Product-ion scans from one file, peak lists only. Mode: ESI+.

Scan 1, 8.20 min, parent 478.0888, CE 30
strong (>30%): 416.0885 274.0397
medium (5-30%): 293.0576 275.0472 206.0243
weak (<5%): 302.1388 233.0524

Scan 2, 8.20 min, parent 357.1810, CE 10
strong (>30%): 357.1809

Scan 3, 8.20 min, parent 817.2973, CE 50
strong (>30%): 307.0870 263.0970
medium (5-30%): 425.1295 381.1390 340.1122 289.0765 279.0913 263.0682 261.0806 259.0749 239.0971 234.0214 130.0498
weak (<5%): 91.0543

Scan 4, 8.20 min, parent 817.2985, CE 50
strong (>30%): 307.0872 263.0971
medium (5-30%): 425.1277 381.1385 340.1118 289.0765 279.0921 275.0485 263.0687 259.0754 239.0971 234.0209 130.0495
weak (<5%): 358.1229 245.0863 240.0813 91.0541 84.0444

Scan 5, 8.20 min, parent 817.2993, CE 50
strong (>30%): 307.0869 263.0969
medium (5-30%): 425.1293 381.1396 289.0766 287.1007 279.0917 263.0682 239.0970 234.0213 130.0497
weak (<5%): 358.1249 324.9678 259.0756 152.0323

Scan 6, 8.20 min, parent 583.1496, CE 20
strong (>30%): 319.0383 293.0591 275.0482
medium (5-30%): 583.1498 539.1599 495.1701 478.1435 411.1012 393.0906 361.0854 360.1014 343.0748 276.0326 274.0406
weak (<5%): 521.1494

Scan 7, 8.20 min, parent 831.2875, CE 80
strong (>30%): 160.0282 142.0177 134.0126 116.0021 56.9650
medium (5-30%): 232.0646 218.0490 206.0490 192.0333 191.0381 178.0388 158.0126 140.0020 124.0072 114.9943 97.9915 96.9837
weak (<5%): 224.0595

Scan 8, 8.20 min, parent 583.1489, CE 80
strong (>30%): 164.9999 91.0544
medium (5-30%): 234.0214 191.0030 189.9952 179.0029 157.9901 90.9479
weak (<5%): 209.0137 208.0058 155.9744

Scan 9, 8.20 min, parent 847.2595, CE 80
strong (>30%): 164.9998 91.0544
medium (5-30%): 234.0212 209.0135 208.0057 191.0029 189.9951 179.0029 157.9900 155.9744 90.9479
weak (<5%): 228.0109 72.9373

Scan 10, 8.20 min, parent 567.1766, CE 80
strong (>30%): 160.0284 142.0178 134.0127 116.0021 56.9650
medium (5-30%): 232.0648 218.0491 206.0491 192.0335 191.0382 158.0127 140.0021 124.0072 114.9943 97.9916 96.9838

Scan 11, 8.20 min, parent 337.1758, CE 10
strong (>30%): 337.1758
weak (<5%): 278.1023 278.0451 162.0547

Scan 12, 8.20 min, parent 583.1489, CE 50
strong (>30%): 234.0214
medium (5-30%): 293.0586 275.0480 273.0324 232.0422 230.0266 209.0136 208.0058 191.0030 175.0167 164.9999 157.9901
weak (<5%): 200.9959 189.9952

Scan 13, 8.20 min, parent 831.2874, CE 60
strong (>30%): 259.0755 218.0490 206.0490 192.0333 160.0282 142.0177 134.0126 116.0021 56.9649
medium (5-30%): 277.0861 260.0595 232.0646 224.0595 210.0439 191.0381 188.0384 178.0388 97.9915

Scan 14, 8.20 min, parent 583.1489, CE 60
strong (>30%): 234.0214 191.0030 164.9999
medium (5-30%): 275.0480 273.0323 230.0265 228.0108 209.0136 208.0058 200.9959 189.9952 175.0166 157.9901 155.9744 91.0544 90.9479
weak (<5%): 232.0421 190.9797

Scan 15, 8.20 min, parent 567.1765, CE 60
strong (>30%): 259.0757 218.0491 206.0491 192.0335 160.0283 142.0178 134.0127 116.0021 97.9916 56.9650
medium (5-30%): 260.0598 242.0492 232.0648 224.0597 203.0341 191.0382 188.0386 124.0072

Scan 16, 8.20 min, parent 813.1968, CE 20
strong (>30%): 549.0855
medium (5-30%): 469.1287 321.0761

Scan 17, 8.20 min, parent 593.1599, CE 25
strong (>30%): 369.0434 351.0327 307.0429
medium (5-30%): 593.1597 420.1272 410.1241 325.0534 258.0113 255.1020 240.0007
weak (<5%): 352.0354 299.0920

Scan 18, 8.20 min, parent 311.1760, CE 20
strong (>30%): 311.1759
weak (<5%): 293.1655

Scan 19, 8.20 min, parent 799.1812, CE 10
strong (>30%): 535.0695
medium (5-30%): 567.1764 455.1127

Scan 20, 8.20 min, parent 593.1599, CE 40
strong (>30%): 258.0112 240.0006
medium (5-30%): 325.0534 307.0429 255.1020 237.0914 221.9900
weak (<5%): 351.0327

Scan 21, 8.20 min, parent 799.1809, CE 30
strong (>30%): 321.0760 259.0756
medium (5-30%): 455.1125 411.1229 339.0866 303.0655 277.0862

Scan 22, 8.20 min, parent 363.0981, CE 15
strong (>30%): 278.0463 259.0757
medium (5-30%): 363.0979 321.0762 319.1082 303.0655 277.0863
weak (<5%): 274.0403

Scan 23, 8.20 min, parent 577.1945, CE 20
strong (>30%): 335.0675
weak (<5%): 326.0135

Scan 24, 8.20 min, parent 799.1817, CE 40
strong (>30%): 259.0756
medium (5-30%): 277.0862 260.0597 206.0491

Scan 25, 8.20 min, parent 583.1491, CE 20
strong (>30%): 360.1010 319.0380 293.0587 275.0480
medium (5-30%): 583.1492 539.1594 521.1489 495.1695 478.1430 411.1007 393.0901 361.0850 343.0744 276.0321 274.0403
weak (<5%): 565.1389 447.0967 334.0852

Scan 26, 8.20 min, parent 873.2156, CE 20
strong (>30%): 529.1497
medium (5-30%): 609.1067 567.1770 485.1596 321.0757

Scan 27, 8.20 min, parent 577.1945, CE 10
strong (>30%): 335.0675

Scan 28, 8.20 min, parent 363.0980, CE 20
strong (>30%): 259.0756
medium (5-30%): 321.0762 278.0462 277.0863

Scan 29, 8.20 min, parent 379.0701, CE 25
strong (>30%): 293.0584 275.0478 234.0213 114.0663
medium (5-30%): 276.0319 232.0420 115.0697

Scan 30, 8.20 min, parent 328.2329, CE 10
strong (>30%): 328.2329 283.1751
medium (5-30%): 310.0398 284.1787

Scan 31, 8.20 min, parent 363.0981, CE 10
strong (>30%): 363.0982 321.0762 278.0463 259.0758
medium (5-30%): 339.0869 319.1082 303.0656 296.0569 277.0864
weak (<5%): 274.0403

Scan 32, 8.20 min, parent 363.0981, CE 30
strong (>30%): 259.0757
medium (5-30%): 278.0462 277.0864 260.0598 206.0491 194.0014
weak (<5%): 218.0492 188.0385

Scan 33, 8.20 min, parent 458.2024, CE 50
strong (>30%): 137.0228 58.0646
medium (5-30%): 264.1591 203.1063 110.0959
weak (<5%): 185.0957 120.0800

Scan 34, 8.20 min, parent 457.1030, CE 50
strong (>30%): 210.0434 192.0328
medium (5-30%): 254.0333 236.0228 228.0541 212.0008 210.0058 193.0362 105.0331 56.9644
weak (<5%): 218.0121 211.0469 174.0222 155.1175 118.0646

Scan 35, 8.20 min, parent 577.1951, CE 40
strong (>30%): 335.0680 206.0251
medium (5-30%): 309.0759 293.0571 291.0654 284.0447 266.0339 265.1166 258.9711 250.0385 248.0357 247.0518 242.0336 240.9609 240.0005 204.0095 152.0322
weak (<5%): 447.9833

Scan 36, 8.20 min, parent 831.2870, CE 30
strong (>30%): 344.1278 277.0856 259.0750
medium (5-30%): 479.1964 395.1274
weak (<5%): 567.1762 377.1170 345.1117

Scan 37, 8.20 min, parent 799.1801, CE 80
strong (>30%): 134.0126 116.0021 97.9915 56.9650
medium (5-30%): 232.0646 224.0594 218.0489 209.0484 206.0490 192.0334 191.0380 188.0385 160.0282 158.0125 142.0176 140.0019 114.9941 96.9837

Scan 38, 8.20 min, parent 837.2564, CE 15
strong (>30%): 591.1566 573.1454 437.0934
medium (5-30%): 574.1294 553.1870 455.1038 265.1181 247.1077

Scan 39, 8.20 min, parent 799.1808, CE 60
strong (>30%): 260.0595 259.0755 218.0489 206.0489 188.0384 134.0126 116.0021 97.9915
medium (5-30%): 278.0699 277.0860 242.0490 236.0595 232.0646 224.0595 192.0333 191.0380 160.0281 56.9650

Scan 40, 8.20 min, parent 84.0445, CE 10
strong (>30%): 84.0446
medium (5-30%): 56.0497

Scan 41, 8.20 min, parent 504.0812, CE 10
strong (>30%): 504.0812 394.0440
medium (5-30%): 412.0550 395.0472 376.0336 358.0229 334.0230 314.0331 278.0327
weak (<5%): 328.0487 236.0221

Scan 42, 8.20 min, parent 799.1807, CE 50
strong (>30%): 259.0754
medium (5-30%): 277.0860 260.0594 224.0594 218.0489 206.0489 188.0383 134.0126 116.0020 97.9915
weak (<5%): 242.0490

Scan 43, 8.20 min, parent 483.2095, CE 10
strong (>30%): 483.2091
weak (<5%): 323.0346 307.1768

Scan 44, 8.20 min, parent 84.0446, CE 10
strong (>30%): 84.0446
medium (5-30%): 56.0497

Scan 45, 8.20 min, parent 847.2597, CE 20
strong (>30%): 583.1488 539.1581 495.1693 319.0378 293.0586 275.0467 274.0402
medium (5-30%): 565.1388 521.1489 481.1251 480.1216 478.1428 447.0965 411.1005 393.0899 377.0671 361.0846 360.1008

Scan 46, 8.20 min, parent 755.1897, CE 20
strong (>30%): 567.1763 491.0795
medium (5-30%): 523.1864 509.0914 479.1969 344.1284 321.0758 277.0860 259.0756
weak (<5%): 462.1696 395.1281

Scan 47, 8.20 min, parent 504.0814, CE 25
strong (>30%): 334.0225 314.0327 278.0325 254.0324 236.0218
medium (5-30%): 394.0433 376.0333 352.0331 332.0434 328.0487 325.1064 324.0383 306.0274 296.0434 279.0363 237.0253 218.0111 105.0319

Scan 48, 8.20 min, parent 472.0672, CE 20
strong (>30%): 412.0347 340.0497 328.0497 325.0625 310.0391
medium (5-30%): 427.9756 413.0409 369.0509 368.0446 341.0531 329.0528 328.9279 324.0538 311.0417 296.0596 293.9395 250.0265 105.0320

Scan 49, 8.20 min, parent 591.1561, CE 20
strong (>30%): 574.1483 438.0964 437.0935 346.0581 345.0559 328.0482
medium (5-30%): 557.1217 556.1384 530.1589 456.1073 446.0895 439.0799 394.1060 327.0461 302.0696 301.0672 284.0420 283.0406

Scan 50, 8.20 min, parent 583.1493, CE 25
strong (>30%): 293.0588 275.0480
medium (5-30%): 411.1008 393.0902 361.0851 360.1011 343.0745 319.0381 276.0323 234.0216
weak (<5%): 274.0404 273.0326

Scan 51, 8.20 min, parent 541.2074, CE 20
strong (>30%): 541.2074 277.0962 277.0485
medium (5-30%): 295.0590 278.0464

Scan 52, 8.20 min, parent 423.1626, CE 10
strong (>30%): 423.1625
weak (<5%): 423.0908 422.2399

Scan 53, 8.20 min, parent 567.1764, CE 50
strong (>30%): 259.0754 192.0331 142.0174
medium (5-30%): 277.0860 260.0594 218.0488 206.0488 188.0382 160.0279 134.0123 116.0017 97.9911 56.9645
weak (<5%): 242.0488 191.0378 124.0068

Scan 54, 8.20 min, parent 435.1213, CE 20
strong (>30%): 303.0656
medium (5-30%): 435.1215 312.0707

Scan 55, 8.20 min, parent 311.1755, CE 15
strong (>30%): 311.1755
weak (<5%): 293.1652

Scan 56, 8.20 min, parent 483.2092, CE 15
strong (>30%): 483.2088
medium (5-30%): 307.1768
weak (<5%): 465.1383 323.0343 279.0447

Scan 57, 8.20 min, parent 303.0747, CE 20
strong (>30%): 294.0603 281.0706 277.0864 259.0757
medium (5-30%): 290.0759 285.0548 280.0630 272.0654 260.0598 244.0445 224.0598 218.0492 206.0492 188.0387 134.0127 127.0392 116.0021
weak (<5%): 257.2268

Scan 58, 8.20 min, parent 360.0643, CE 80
strong (>30%): 164.9999 91.0544
medium (5-30%): 179.0029 157.9901 117.0336 90.9479 72.9373
weak (<5%): 191.0029 145.0284

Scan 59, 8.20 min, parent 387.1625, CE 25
strong (>30%): 387.1625 211.1303
medium (5-30%): 227.0225 212.1340 209.0119 199.0208

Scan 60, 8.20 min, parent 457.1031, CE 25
strong (>30%): 397.0705 327.1014 255.9770 254.0333 236.0227
medium (5-30%): 415.0808 398.0741 353.0808 329.0592 328.0645 327.0650 295.9589 272.0375 271.0456 270.0420 240.0032 221.0216 218.0121

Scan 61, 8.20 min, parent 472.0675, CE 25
strong (>30%): 340.0494 328.0494 310.0388
medium (5-30%): 427.9760 412.0342 388.4761 373.9643 329.0524 328.9278 325.0621 324.0535 323.0468 296.0594 105.0313
weak (<5%): 367.0368 341.0542 311.0225 250.0262

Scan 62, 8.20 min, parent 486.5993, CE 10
strong (>30%): 180.0636
medium (5-30%): 397.0700 181.0670 105.0312

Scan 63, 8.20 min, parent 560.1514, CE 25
strong (>30%): 381.0916 329.1330 311.1224
medium (5-30%): 468.9996 417.9875 416.9807 399.9766 399.1018 398.9707 385.0694 382.0940 355.1124 337.1018 330.1357 312.1246 224.0274 202.0453 105.0308

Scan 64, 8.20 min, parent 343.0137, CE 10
strong (>30%): 343.0137
medium (5-30%): 325.0632 324.0535 105.0324
weak (<5%): 331.0016 330.0557 325.0031 314.0315 312.0451 304.0026 301.9721 301.0146 285.9921 208.0050 192.9814 180.0647 166.0851 164.9194

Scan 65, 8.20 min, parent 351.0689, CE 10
strong (>30%): 351.0678 327.1014 310.0395
medium (5-30%): 345.1122 328.1046 328.0489 328.0262 327.0427 311.0232 310.0163 282.0446 199.0206 175.0358
weak (<5%): 323.0474 311.1235 311.0429 309.0907 309.0316

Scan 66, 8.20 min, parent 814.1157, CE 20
strong (>30%): 635.0554 591.0656 475.0150 457.0044
medium (5-30%): 636.0576 614.0741 590.0581 476.0198 458.0099 455.9953 224.0257
weak (<5%): 592.0691 336.9589 202.0437

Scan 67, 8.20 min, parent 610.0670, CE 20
strong (>30%): 432.5165 432.0153
medium (5-30%): 433.0203 431.5178 431.0172 388.0304

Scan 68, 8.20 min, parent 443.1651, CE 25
strong (>30%): 397.0702 136.0738 86.0943 74.0038
medium (5-30%): 443.1618 435.1980 415.0809 402.0665 299.9949 281.9842 267.1193 254.0323 251.1015 170.0431 145.0413 142.0481 105.0315 88.0372

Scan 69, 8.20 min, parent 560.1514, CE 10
strong (>30%): 381.0918
medium (5-30%): 560.1509 399.1024 382.0942
weak (<5%): 202.0452

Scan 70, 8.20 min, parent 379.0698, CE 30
strong (>30%): 293.0582 275.0476 234.0211 114.0662
medium (5-30%): 276.0317 232.0419 208.0054 157.9900 115.0695

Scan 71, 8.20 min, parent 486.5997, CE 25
strong (>30%): 180.0636 105.0312
medium (5-30%): 469.0003 306.9506 224.0278 181.0670 162.0528 106.0346
weak (<5%): 459.9963

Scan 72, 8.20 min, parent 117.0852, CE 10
strong (>30%): 117.0852
weak (<5%): 107.1010 89.0904

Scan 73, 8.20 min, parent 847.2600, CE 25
strong (>30%): 319.0379 293.0586 275.0476 274.0402
medium (5-30%): 583.1489 539.1588 495.1695 481.1250 478.1431 411.1007 393.0902 361.0849 360.1009 343.0741 276.0321 234.0215
weak (<5%): 521.1488 480.1219

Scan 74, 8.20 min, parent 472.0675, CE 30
strong (>30%): 328.0497 325.0625 310.0391 296.0597
medium (5-30%): 340.0497 329.0530 328.9281 324.0535 323.0470 285.0433 282.0442 267.0331 225.0070 219.0203 208.0046 206.9965 105.0319 58.0633

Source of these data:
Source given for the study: Homo sapiens
Dataset: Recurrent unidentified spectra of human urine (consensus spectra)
